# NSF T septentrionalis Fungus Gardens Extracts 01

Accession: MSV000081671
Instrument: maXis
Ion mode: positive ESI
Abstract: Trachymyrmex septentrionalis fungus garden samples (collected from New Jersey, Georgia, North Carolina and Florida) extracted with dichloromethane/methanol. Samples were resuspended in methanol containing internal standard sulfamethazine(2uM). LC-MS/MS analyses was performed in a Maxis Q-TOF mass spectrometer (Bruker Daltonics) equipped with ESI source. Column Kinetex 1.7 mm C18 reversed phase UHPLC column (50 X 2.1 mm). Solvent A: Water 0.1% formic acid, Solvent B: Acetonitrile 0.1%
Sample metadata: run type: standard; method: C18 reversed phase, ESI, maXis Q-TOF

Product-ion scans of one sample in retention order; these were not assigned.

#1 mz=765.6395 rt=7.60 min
strong (>30%): 498.378 499.382 577.518 578.517 761.613 762.614 765.646
medium (5-30%): 352.283 480.361 481.365 500.391 575.499 723.471 763.621

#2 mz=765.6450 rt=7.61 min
strong (>30%): 498.378 499.385 577.518 761.606 762.619 763.623
medium (5-30%): 236.150 237.155 266.256 337.271 481.381 500.387 578.525 765.636

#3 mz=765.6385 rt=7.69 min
strong (>30%): 499.381 577.520 761.607 762.617 763.625 765.644
medium (5-30%): 236.148 265.252 498.379 500.397 501.375 502.407 503.411 578.519

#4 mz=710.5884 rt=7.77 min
strong (>30%): 474.380 708.570 710.594
medium (5-30%): 174.991 341.103 342.013 370.240 429.242 454.359 470.965 480.371 573.495 592.529 601.006

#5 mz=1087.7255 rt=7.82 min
strong (>30%): 666.634
medium (5-30%): 294.193 441.241 525.504 537.490 648.702 652.596 666.683 666.971 667.642 668.636 782.591 796.511 1033.853

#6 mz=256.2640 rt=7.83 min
strong (>30%): 256.262

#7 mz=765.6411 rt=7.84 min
strong (>30%): 499.380 577.515 761.612 762.617 763.615
medium (5-30%): 236.153 481.366 498.382 500.398 502.410 503.403 578.520 579.524 765.646

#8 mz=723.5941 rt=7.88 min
strong (>30%): 236.161 460.356 474.364 486.879 498.386 557.064 578.525 723.595
medium (5-30%): 337.199 382.987 398.735 564.382 579.507 649.383

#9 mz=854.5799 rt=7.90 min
strong (>30%): 283.017 575.501 577.517
medium (5-30%): 256.957 313.264 440.242 502.337 503.341 524.474 576.503 578.523 720.450 746.458 806.570

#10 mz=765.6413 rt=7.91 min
strong (>30%): 499.381 577.514 578.512 761.609 762.619 763.615 765.639
medium (5-30%): 498.376 500.384 502.409 503.418 575.507 576.504 579.516

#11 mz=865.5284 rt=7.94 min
strong (>30%): 747.500 806.563 807.567
medium (5-30%): 262.037 504.355 612.213 623.483 624.504 625.506 748.478 748.527 749.496 804.988 808.569

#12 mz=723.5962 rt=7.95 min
strong (>30%): 460.357 723.593
medium (5-30%): 184.072 215.022 232.085 236.151 265.261 340.292 439.344 460.390 461.361 498.383 499.381 577.522

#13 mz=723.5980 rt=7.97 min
strong (>30%): 460.354 723.593
medium (5-30%): 251.049 309.275 355.220 375.298 415.286 474.390 480.366 498.370 600.500 673.487 717.048 720.574

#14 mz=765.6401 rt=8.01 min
strong (>30%): 498.379 499.383 500.389 577.518 761.610 762.616 763.621 765.641
medium (5-30%): 481.377 482.380 484.404 501.400 502.414 578.519

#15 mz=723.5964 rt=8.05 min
strong (>30%): 460.359 498.363 551.511 723.601
medium (5-30%): 184.080 397.274 416.404 465.238 474.377 489.219 568.444 578.533 580.537 721.494

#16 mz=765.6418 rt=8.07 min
strong (>30%): 499.382 577.515 578.521 761.612 762.621 763.625 765.643
medium (5-30%): 236.150 239.235 481.374 498.383 500.389 502.404 503.407

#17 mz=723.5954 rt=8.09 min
strong (>30%): 460.363 723.595
medium (5-30%): 195.090 236.148 413.004 442.352 443.352 475.045 562.481 579.527 580.513 583.462 624.456 679.279

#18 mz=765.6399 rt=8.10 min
strong (>30%): 499.382 761.607 762.619 765.636
medium (5-30%): 236.146 480.365 484.399 498.375 500.391 502.412 577.514 578.523 579.528 763.618

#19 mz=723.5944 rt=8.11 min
strong (>30%): 460.361 723.592
medium (5-30%): 185.078 236.149 267.258 286.987 337.209 341.319 364.200 474.381 480.427 498.367 551.493 570.477

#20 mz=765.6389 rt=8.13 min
strong (>30%): 498.374 499.380 577.520 761.611 762.617 763.620 765.637
medium (5-30%): 236.148 480.364 481.366 500.383 502.410 503.413 578.524

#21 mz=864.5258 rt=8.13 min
strong (>30%): 747.488 806.566 807.579
medium (5-30%): 296.190 307.146 578.518 603.568 624.572 647.088 667.403 745.459 748.493 808.572 816.568

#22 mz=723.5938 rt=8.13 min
strong (>30%): 460.361 579.517 723.596
medium (5-30%): 222.131 236.154 249.150 423.289 461.362 468.240 474.379 480.360 481.368 498.374 720.439

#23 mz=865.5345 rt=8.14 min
strong (>30%): 623.507 806.567 807.569
medium (5-30%): 272.066 285.023 290.128 476.267 537.311 688.650 747.493 748.499 749.503 809.580 826.454

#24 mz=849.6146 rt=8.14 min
strong (>30%): 275.114 808.001
medium (5-30%): 247.119 325.155 380.927 479.312 500.281 515.301 573.260 575.509 591.544 659.791 789.584 808.088

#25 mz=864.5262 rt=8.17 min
strong (>30%): 747.495 806.570 807.577
medium (5-30%): 336.324 442.246 578.511 601.507 604.547 623.510 748.500 749.497 804.558 808.581 809.579

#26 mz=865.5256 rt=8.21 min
strong (>30%): 747.498 748.488 806.560 807.569
medium (5-30%): 252.172 378.870 474.381 603.537 605.552 624.500 659.298 749.532 827.453 828.466

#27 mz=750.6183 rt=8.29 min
strong (>30%): 748.601 750.622
medium (5-30%): 223.148 444.406 455.278 469.373 477.201 486.377 498.379 576.508 577.545 711.939 747.606 748.923

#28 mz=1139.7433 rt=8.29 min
strong (>30%): 313.269 563.506 564.514 575.503 806.566 807.566
medium (5-30%): 187.150 311.259 535.477 549.484 565.510 756.417 780.546 1108.576

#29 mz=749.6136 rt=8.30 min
strong (>30%): 195.097 449.422 484.363 486.383 498.377 565.510 575.499 605.541 746.585 749.614
medium (5-30%): 184.069 562.480 577.516 606.545

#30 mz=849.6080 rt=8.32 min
strong (>30%): 275.117 808.002
medium (5-30%): 276.121 327.192 476.304 570.359 575.507 576.501 577.525 735.484 766.564 808.996 846.797 849.610

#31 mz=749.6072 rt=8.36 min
strong (>30%): 486.379 575.501 746.579 749.615
medium (5-30%): 222.128 237.080 485.369 497.377 498.379 499.404 576.510 605.546 631.574 659.511

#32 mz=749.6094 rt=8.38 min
strong (>30%): 247.242 486.376 498.371 575.501 605.555 749.609
medium (5-30%): 249.249 341.265 480.367 481.296 578.526 711.967 746.643 746.753

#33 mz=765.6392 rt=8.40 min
strong (>30%): 498.377 499.380 577.516 761.608 762.619 763.622 765.640
medium (5-30%): 236.147 339.293 500.388 501.396 502.409 503.415 578.521

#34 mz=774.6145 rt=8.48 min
strong (>30%): 184.075 772.588 774.626
medium (5-30%): 374.959 549.713 576.502 589.517 606.544 684.513 698.481 717.462 739.417 740.441 758.583

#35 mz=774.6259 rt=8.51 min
strong (>30%): 184.076 772.611 774.629
medium (5-30%): 181.784 195.105 285.190 326.284 446.358 492.369 576.513 588.916 597.286 739.424 771.608

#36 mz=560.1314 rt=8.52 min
strong (>30%): 560.130
medium (5-30%): 223.063 226.046 239.161 266.012 270.977 275.128 286.004 289.006 301.068 357.076 358.062 473.176 558.598

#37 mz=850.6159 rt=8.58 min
strong (>30%): 275.115
medium (5-30%): 191.089 243.170 276.119 278.086 476.183 502.332 575.503 577.512 736.609 789.534 793.480 807.994 809.003

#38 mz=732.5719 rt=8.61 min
strong (>30%): 474.378 498.376
medium (5-30%): 236.149 456.373 475.384 480.371 645.503
weak (<5%): 184.075 472.361 496.367 499.383 646.512 730.525 732.575

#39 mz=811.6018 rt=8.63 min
strong (>30%): 184.074 624.503 749.498
medium (5-30%): 415.247 468.240 577.531 602.512 603.539 623.506 625.515 627.534 672.441 736.370 748.495

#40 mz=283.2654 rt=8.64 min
strong (>30%): 211.129

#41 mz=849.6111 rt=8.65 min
strong (>30%): 275.116
medium (5-30%): 246.092 498.365 575.508 577.519 808.023 846.608 849.604
weak (<5%): 193.038 211.151 332.230 431.212 481.387 809.009

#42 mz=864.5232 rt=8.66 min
strong (>30%): 289.128 603.534 623.501 747.490 748.496 806.562 807.569 808.575
medium (5-30%): 283.024 624.534 746.470 804.539 805.557 827.455

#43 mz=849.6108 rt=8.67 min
strong (>30%): 275.116
medium (5-30%): 276.118 575.508 577.508 736.608 807.995 809.001
weak (<5%): 277.127 351.257 437.205 537.221 664.609 701.573 719.504

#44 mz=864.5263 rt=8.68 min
strong (>30%): 747.500 806.566 807.569
medium (5-30%): 289.127 337.108 498.354 623.516 624.496 745.485 746.478 748.485 804.547 808.583 827.472

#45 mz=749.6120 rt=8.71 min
strong (>30%): 749.611
medium (5-30%): 184.072 236.149 486.379 487.384 488.387 498.378 499.380 575.509 576.525 603.527 605.540 658.517 747.598

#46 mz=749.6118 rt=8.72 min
strong (>30%): 486.375 749.614
medium (5-30%): 184.071 237.150 468.360 482.380 487.381 488.390 498.383 563.509 575.515 577.511 604.537 746.597

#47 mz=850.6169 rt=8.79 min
strong (>30%): 275.116
medium (5-30%): 184.071 193.036 275.178 276.119 575.504 576.510 577.520 578.540 736.626 758.561 808.002 850.627
weak (<5%): 791.751

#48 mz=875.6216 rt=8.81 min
strong (>30%): 275.116 502.330 575.495 758.586 875.629
medium (5-30%): 184.075 293.979 311.257 504.333 559.255 601.509 645.480 672.524 760.590

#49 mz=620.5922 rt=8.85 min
strong (>30%): 282.277 336.327 364.359 365.364 618.605
medium (5-30%): 254.187 269.216 366.375 403.286 434.981 493.352 537.975 558.028 574.485

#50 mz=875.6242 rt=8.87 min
strong (>30%): 275.115 758.587
medium (5-30%): 184.070 276.113 502.325 504.345 575.486 576.507 671.519 759.598 817.724 819.742 872.581 875.619

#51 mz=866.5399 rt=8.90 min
strong (>30%): 289.131 623.495 747.488 748.494 806.565 807.566
medium (5-30%): 207.051 603.534 604.540 624.507 749.517 805.560 808.583 864.673

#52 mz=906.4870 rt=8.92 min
strong (>30%): 305.981
medium (5-30%): 185.142 268.005 285.039 298.155 601.537 623.412 648.533 664.263 793.106 804.547 806.572 849.418 906.476

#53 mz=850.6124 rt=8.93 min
strong (>30%): 275.116
medium (5-30%): 276.119 478.336 575.499 576.499 577.521 736.612 807.996 809.010
weak (<5%): 277.096 360.036 575.552 592.550 850.617

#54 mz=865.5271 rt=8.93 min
strong (>30%): 289.130 623.500 747.493 748.491 806.562 807.578
medium (5-30%): 207.062 290.135 601.521 604.524 624.502 746.478 808.569 826.452

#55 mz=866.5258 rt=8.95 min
strong (>30%): 289.130 290.135 623.505 624.500 747.501 748.492 749.500 806.577 807.590
medium (5-30%): 406.111 621.492 807.554 808.592 864.646

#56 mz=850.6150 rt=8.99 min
strong (>30%): 275.115
medium (5-30%): 276.116 502.331 575.505 576.503 577.509 807.994 850.622
weak (<5%): 239.235 277.131 578.517 722.488 847.882 848.589

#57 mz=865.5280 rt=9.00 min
strong (>30%): 289.130 806.563 807.573
medium (5-30%): 290.130 297.154 599.506 601.515 623.503 624.499 625.507 677.345 747.489 829.481 863.621

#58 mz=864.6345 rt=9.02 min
strong (>30%): 289.131 747.491
medium (5-30%): 263.119 283.017 290.129 291.141 587.911 601.509 623.514 748.497 806.561 807.560 828.475 861.533

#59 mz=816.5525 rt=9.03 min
strong (>30%): 672.529 758.588
medium (5-30%): 274.980 285.951 418.184 420.341 524.171 573.507 601.506 671.519 685.550 756.849 759.604 760.600

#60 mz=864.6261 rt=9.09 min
strong (>30%): 289.132 747.495
medium (5-30%): 283.025 290.133 292.068 577.523 581.171 603.541 623.494 746.485 806.551 806.591 807.562 864.616
